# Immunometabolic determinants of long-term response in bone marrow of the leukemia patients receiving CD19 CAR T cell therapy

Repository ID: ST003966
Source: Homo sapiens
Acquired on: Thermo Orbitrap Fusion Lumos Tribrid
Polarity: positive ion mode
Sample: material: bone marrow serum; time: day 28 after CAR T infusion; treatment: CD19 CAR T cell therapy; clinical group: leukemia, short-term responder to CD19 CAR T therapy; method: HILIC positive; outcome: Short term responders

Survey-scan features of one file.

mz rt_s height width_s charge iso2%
610.4258 81 2.5e5 6 - -
223.1694 82 1.3e6 10 - -
225.1851 82 1.2e6 3 - -
455.3730 82 8.2e5 3 - -
439.3418 82 7.9e5 3 - -
429.3365 82 7.8e5 5 - -
197.1901 82 6.0e5 3 - -
431.3158 82 5.0e5 4 - -
293.2113 82 4.8e5 8 - -
457.3245 82 4.1e5 5 - -
399.3264 82 3.4e5 6 - -
511.3985 82 2.9e5 5 - -
243.2106 82 2.7e5 4 - -
287.1100 82 2.5e5 7 - -
275.2006 82 2.2e5 5 - -
180.1019 82 2.0e5 3 - -
517.3885 83 1.2e6 6 1 -
401.3416 83 8.6e5 6 - -
482.3840 83 8.5e5 4 1 -
549.4513 83 7.5e5 7 - -
567.4619 83 6.7e5 5 - -
558.4597 83 6.2e5 7 - -
551.4664 83 6.1e5 5 - -
419.3158 83 5.9e5 5 - -
377.3412 83 5.1e5 5 - -
369.2480 83 5.0e5 4 - -
530.3714 83 4.7e5 5 - -
515.3715 83 4.2e5 7 - -
395.2064 83 3.6e5 23 - -
149.1325 83 3.6e5 7 - -
195.1379 83 3.5e5 15 - -
480.3680 83 3.1e5 2 - -
421.3679 83 3.1e5 7 - -
463.3418 83 1.5e6 5 - -
501.3939 83 1.3e6 6 1 -
491.3730 83 1.1e6 6 - -
495.4044 83 9.9e5 6 - -
535.3991 83 8.7e5 10 1 -
477.3936 83 8.2e5 7 - -
479.3372 83 8.2e5 3 - -
591.4617 83 7.7e5 6 - -
445.3315 83 7.3e5 5 - -
460.2036 83 7.0e5 18 - -
499.3784 83 6.1e5 4 - -
552.3845 83 5.6e5 3 - -
428.3039 83 5.1e5 3 - -
104.9923 83 4.3e5 7 - -
393.2998 83 4.2e5 5 - -
584.4887 83 4.0e5 2 - -
507.3674 83 3.8e5 11 - -
296.1208 83 3.3e5 3 - -
266.1387 84 1.6e6 100 1 -
532.3691 84 1.3e6 3 - -
537.4146 84 1.2e6 8 1 -
501.3508 84 9.2e5 2 - -
392.3606 84 8.2e5 6 - -
123.0997 84 6.6e5 17 - -
483.3678 84 6.0e5 5 - -
485.4002 84 5.7e5 6 - -
603.4189 84 5.3e5 4 - -
97.0648 84 5.2e5 19 - -
451.3421 84 5.1e5 6 - -
151.1117 84 4.9e5 10 - -
554.4409 84 4.6e5 7 - -
391.2846 84 3.8e5 6 - -
303.2320 84 3.8e5 4 - -
407.3159 84 3.7e5 3 - -
267.1954 84 3.2e5 5 - -
347.2944 84 3.1e5 9 - -
211.1693 84 2.9e5 14 - -
427.3206 84 2.6e5 6 - -
338.3417 84 2.6e5 11 - -
575.2557 84 2.2e5 11 - -
294.1338 84 1.5e6 102 1 -
505.4248 84 1.1e6 8 1 -
541.4454 84 1.1e6 3 - -
445.1776 84 8.6e5 29 - -
450.3166 84 8.5e5 3 - -
556.4570 84 8.4e5 3 - -
405.3367 84 7.1e5 5 - -
123.0804 84 5.8e5 19 - -
437.3262 84 5.6e5 5 - -
221.1537 84 5.3e5 6 - -
121.0648 84 4.9e5 26 - -
205.1588 84 4.8e5 10 - -
249.1601 84 4.7e5 9 - -
387.3259 84 4.7e5 8 - -
461.3256 84 4.2e5 5 - -
489.3575 84 4.2e5 7 - -
500.3950 84 3.3e5 3 - -
593.4147 84 3.3e5 3 - -
416.2646 84 3.2e5 35 - -
632.4391 84 2.7e5 8 - -
526.4100 84 2.7e5 3 - -
352.3066 84 2.6e5 26 - -
349.3102 84 2.3e5 3 - -
114.0913 85 1.9e6 14 - -
472.3296 85 1.3e6 2 2 -
576.3954 85 9.8e5 2 - -
487.3990 85 8.0e5 3 - -
421.2959 85 7.4e5 3 - -
509.3826 85 6.0e5 6 - -
165.1134 85 5.3e5 10 - -
156.1383 85 4.8e5 3 - -
574.8993 85 4.7e5 3 - -
169.1222 85 4.4e5 2 - -
243.1829 85 4.2e5 11 - -
494.3916 85 4.0e5 5 - -
391.1671 85 3.6e5 6 - -
258.2064 85 3.6e5 24 - -
305.2685 85 3.3e5 19 - -
167.1067 85 2.2e5 5 - -
494.3431 85 1.5e6 2 - -
581.2392 85 1.5e6 3 - -
107.0491 85 1.5e6 6 - -
315.1342 85 1.1e6 3 - -
443.3095 85 1.1e6 2 - -
184.0605 85 8.3e5 3 - -
545.3770 85 8.1e5 2 1 -
620.4219 85 7.6e5 2 - -
400.2541 85 6.1e5 23 - -
209.1382 85 5.7e5 2 - -
96.0443 85 5.6e5 4 - -
407.3522 85 5.0e5 2 - -
425.3633 85 4.9e5 2 - -
166.0975 85 4.8e5 14 - -
748.5172 85 4.1e5 5 - -
292.1182 85 4.0e5 10 - -
345.2786 85 3.4e5 7 - -
603.0843 85 2.9e5 3 - -
335.2944 85 2.5e5 5 - -
214.1436 85 1.9e5 5 - -
101.0790 86 1.3e6 9 - -
516.3560 86 1.3e6 2 - -
465.3217 86 1.2e6 3 - -
355.2326 86 1.1e6 2 - -
416.2281 86 8.7e5 2 - -
533.3831 86 3.5e5 5 - -
285.1234 87 1.9e6 3 1 -
487.3354 87 9.1e5 2 - -
112.0756 87 5.9e5 30 - -
284.1157 87 5.5e5 3 - -
481.3512 87 5.1e5 9 - -
248.1282 87 5.0e5 23 - -
203.0815 87 4.7e5 7 - -
498.3790 87 4.5e5 7 - -
330.2639 87 3.8e5 5 - -
294.2062 87 2.5e5 8 - -
505.3508 87 2.2e5 3 - -
132.0443 87 1.2e6 4 - -
144.1019 87 1.1e6 3 - -
270.1912 87 6.6e5 2 - -
125.0709 87 5.2e5 18 - -
745.5136 87 3.8e5 3 - -
336.1154 87 3.8e5 2 - -
362.1574 87 3.5e5 18 - -
633.4292 87 2.5e5 3 - -
135.1167 87 2.2e5 2 - -
276.1956 87 1.8e5 22 - -
74.0964 88 1.8e6 11 - -
123.0552 88 1.4e6 8 - -
219.0766 88 1.1e6 12 - -
663.4535 88 5.7e5 12 - -
606.4066 88 4.9e5 2 - -
458.3143 88 4.8e5 2 - -
509.8497 88 4.1e5 3 - -
509.3480 88 4.0e5 5 - -
459.3680 88 3.9e5 3 - -
179.1180 88 3.6e5 13 - -
128.0706 88 3.1e5 20 - -
730.5932 88 2.3e5 16 - -
277.1545 88 2.3e5 13 - -
168.1019 88 2.1e5 5 - -
84.0807 88 2.0e5 6 - -
460.3120 88 1.6e6 3 - -
124.0868 89 1.7e6 2 - -
297.1910 89 1.3e6 3 - -
153.0784 89 6.1e5 3 - -
97.0396 89 3.4e5 7 - -
276.0978 89 3.1e5 5 - -
531.3626 89 2.7e5 4 - -
731.6059 89 2.6e5 5 - -
148.0757 89 1.6e5 14 - -
504.3383 89 8.5e5 3 - -
205.1336 89 4.1e5 2 - -
480.3271 89 2.8e5 3 - -
255.1130 89 2.2e5 14 - -
166.0864 89 1.9e5 13 - -
287.1107 89 1.7e5 10 - -
156.0682 89 1.7e5 8 - -
244.1908 90 1.3e6 5 1 -
485.3835 90 4.3e5 5 - -
148.0968 90 3.5e5 22 - -
461.2072 90 2.6e5 5 - -
358.2436 91 1.5e6 4 1 -
274.2740 91 3.9e5 22 - -
341.2172 91 3.3e5 3 - -
198.1489 91 2.2e5 10 - -
242.2116 91 2.0e5 17 - -
345.2292 91 1.8e5 6 - -
548.3647 91 4.6e5 4 - -
468.3751 91 2.3e5 4 - -
109.0760 91 2.2e5 12 - -
429.2937 91 2.2e5 3 - -
407.2793 91 1.9e5 8 - -
214.1437 91 1.6e5 15 - -
241.1798 92 1.8e5 5 - -
370.2942 92 1.7e5 3 - -
124.0869 92 2.0e6 8 1 -
79.0212 92 4.8e5 5 - -
502.3407 92 2.2e5 3 - -
110.0600 92 2.1e5 9 - -
152.1071 92 1.7e5 4 - -
120.0444 92 1.6e5 4 - -
402.2697 93 9.1e5 3 1 -
147.0634 93 2.5e5 5 - -
271.0145 93 2.1e5 11 - -
346.2224 93 5.8e5 6 - -
347.1601 93 4.4e5 10 - -
476.3061 93 3.0e5 8 - -
451.3064 93 2.3e5 3 - -
236.1283 93 1.6e5 6 - -
249.1850 94 1.3e6 8 1 -
138.0913 94 6.1e5 27 - -
213.0982 94 5.2e5 11 - -
583.2541 94 4.0e5 6 - -
733.5564 94 3.1e5 15 - -
296.1208 94 2.3e5 6 - -
239.1489 94 1.8e6 11 1 -
151.0965 94 7.5e5 11 - -
446.2958 94 4.9e5 4 - -
256.1756 94 4.4e5 5 - -
261.1309 94 2.6e5 4 - -
781.5554 94 2.3e5 9 - -
231.1745 94 1.8e5 3 - -
142.0862 94 1.6e5 3 - -
185.1033 95 2.4e5 10 - -
225.1348 95 2.3e5 5 - -
428.3734 95 1.7e5 8 - -
729.5897 96 4.3e5 10 - -
118.0862 96 4.0e5 26 - -
480.3445 96 3.8e5 26 - -
196.0969 96 2.4e5 15 - -
490.3222 96 2.0e5 3 - -
168.9825 96 1.8e5 11 - -
230.2481 96 1.8e5 11 - -
482.4052 96 1.7e5 10 - -
357.2788 96 6.1e5 3 - -
208.1536 96 2.6e5 9 - -
335.2216 96 2.4e5 10 - -
283.1753 97 8.0e5 5 - -
547.2182 97 1.6e5 7 - -
178.2879 97 1.0e6 9 - -
300.2018 97 9.6e5 4 - -
130.1590 97 9.4e5 46 - -
81.0447 97 6.3e5 101 - -
156.1131 97 5.5e5 31 - -
542.3225 97 3.1e5 26 - -
291.1811 97 2.4e5 7 - -
354.3367 97 2.1e5 4 - -
519.3261 97 1.9e5 13 - -
152.0474 97 1.6e5 10 - -
535.0348 98 4.7e5 4 - -
547.3583 98 3.2e5 24 - -
794.6046 98 2.2e5 9 - -
153.1386 98 1.6e5 9 - -
704.5776 98 1.3e6 19 - -
780.5519 98 4.9e5 16 1 -
766.5735 98 2.7e5 15 - -
198.1125 98 1.9e5 13 - -
84.2854 98 1.6e5 18 - -
757.5569 99 2.6e5 24 - -
130.0863 99 2.6e5 6 - -
508.3748 99 2.6e5 10 - -
289.1295 99 2.2e5 6 - -
344.2279 100 1.0e6 4 1 -
675.5431 100 7.2e5 22 1 -
291.2529 100 3.3e5 15 - -
568.3392 100 2.6e5 14 - -
183.1130 100 2.1e5 4 - -
130.0651 100 1.9e6 17 - -
124.0869 100 1.8e6 5 - -
139.1230 100 1.2e6 42 - -
546.3546 100 9.8e5 22 - -
518.3225 100 6.1e5 73 - -
327.2015 100 4.1e5 5 - -
705.5812 100 3.6e5 18 - -
689.5588 100 3.5e5 12 - -
762.5909 100 3.3e5 21 - -
104.0706 100 2.7e5 8 - -
768.5891 100 2.7e5 15 - -
143.1179 100 2.6e5 8 - -
730.5378 100 2.5e5 14 - -
495.3287 100 2.2e5 7 - -
272.2590 100 2.1e5 4 - -
225.1346 100 2.0e5 22 - -
86.0600 100 1.7e5 3 - -
388.2541 101 9.3e5 4 - -
550.6286 101 7.6e5 3 1 -
207.1104 101 5.1e5 5 - -
147.0764 101 3.2e5 4 - -
98.9842 101 3.1e5 10 - -
224.1757 101 2.4e5 17 - -
305.1601 101 2.2e5 6 - -
221.1367 101 2.0e5 16 - -
427.3608 101 1.7e5 9 - -
591.3173 101 1.6e5 10 - -
461.2073 101 1.6e5 11 - -
102.1277 102 1.4e6 15 - -
97.0760 102 7.1e5 43 - -
98.0600 102 2.0e5 5 - -
330.2635 102 1.6e5 7 - -
432.2802 102 4.4e5 7 - -
308.2794 102 2.2e5 15 - -
186.9954 102 1.7e5 5 - -
268.9988 103 2.8e5 16 - -
173.1284 103 2.8e5 9 - -
265.1564 103 1.7e5 2 - -
485.3583 103 4.5e5 15 - -
159.0678 103 1.7e5 6 - -
124.0869 104 1.7e6 9 - -
323.1353 104 3.2e5 14 - -
219.1745 104 2.3e5 19 - -
102.0549 105 2.0e5 12 - -
291.1758 105 5.0e5 12 - -
291.1093 105 3.8e5 9 - -
476.3062 105 3.7e5 8 - -
394.3526 105 2.4e5 19 - -
243.6845 105 2.1e5 17 - -
491.2836 105 1.6e5 3 - -
207.1492 106 1.3e6 14 - -
788.6094 106 3.7e5 25 - -
264.1757 106 3.5e5 22 - -
196.1334 106 1.9e5 4 - -
186.0584 106 5.9e5 7 - -
230.1167 106 1.8e5 14 - -
257.1031 106 1.7e5 11 - -
526.4320 106 1.7e5 5 - -
575.2559 107 2.6e5 10 - -
289.1296 107 2.5e5 8 - -
155.0604 107 2.1e5 5 - -
183.1128 107 1.7e5 3 - -
312.0654 108 3.6e5 7 - -
322.2954 108 2.3e5 40 - -
150.0994 108 2.2e5 37 - -
275.1137 109 7.1e5 11 - -
245.1030 109 2.4e5 20 - -
272.2588 109 1.6e5 4 - -
261.0981 109 1.1e6 7 - -
349.1505 109 8.0e5 6 - -
72.7857 109 7.0e5 14 - -
72.7870 109 5.6e5 15 - -
233.1034 109 1.9e5 12 - -
290.2692 109 1.9e5 12 - -
214.9875 109 1.8e5 24 - -
73.0364 109 1.7e5 10 - -
178.2901 110 9.5e5 6 - -
111.0916 110 4.8e5 8 - -
276.1216 110 3.7e5 11 - -
99.0917 110 1.7e5 12 - -
482.4052 110 2.1e5 7 - -
261.0874 110 2.0e5 23 - -
234.1493 110 2.0e5 14 - -
298.3472 111 2.8e5 4 - -
115.0502 111 2.3e5 9 - -
424.3632 111 2.0e5 47 - -
120.0444 112 2.3e5 19 - -
156.0682 112 1.9e5 18 - -
733.5570 112 1.9e5 29 - -
367.2370 112 1.8e5 3 - -
157.0760 113 1.3e6 33 1 -
308.2795 114 2.2e5 24 - -
413.2169 114 2.0e5 19 - -
368.4250 114 2.0e5 4 - -
673.5275 114 1.7e5 8 - -
102.1277 114 1.3e6 10 - -
180.1020 114 2.7e5 9 - -
519.3259 114 2.0e5 22 - -
396.3471 114 2.0e5 28 - -
452.3946 114 1.6e5 31 - -
178.2884 115 1.1e6 5 - -
193.1628 115 8.6e5 15 - -
376.2329 115 3.4e5 13 - -
232.9982 115 2.3e5 40 - -
114.0913 116 1.2e6 13 - -
332.3314 116 4.0e5 4 - -
575.2557 116 2.5e5 80 - -
174.0550 116 2.2e5 23 - -
243.1830 116 5.1e5 7 - -
104.9923 116 3.8e5 5 - -
186.9952 116 2.1e5 7 - -
175.0342 116 2.0e5 7 - -
350.3268 116 1.6e5 11 - -
96.0444 117 6.7e5 8 - -
196.0968 117 1.9e5 17 - -
283.0787 117 1.8e5 62 - -
158.9641 117 1.7e5 5 - -
141.0659 117 1.6e5 4 - -
97.0760 117 8.4e5 13 - -
203.0815 117 5.2e5 16 - -
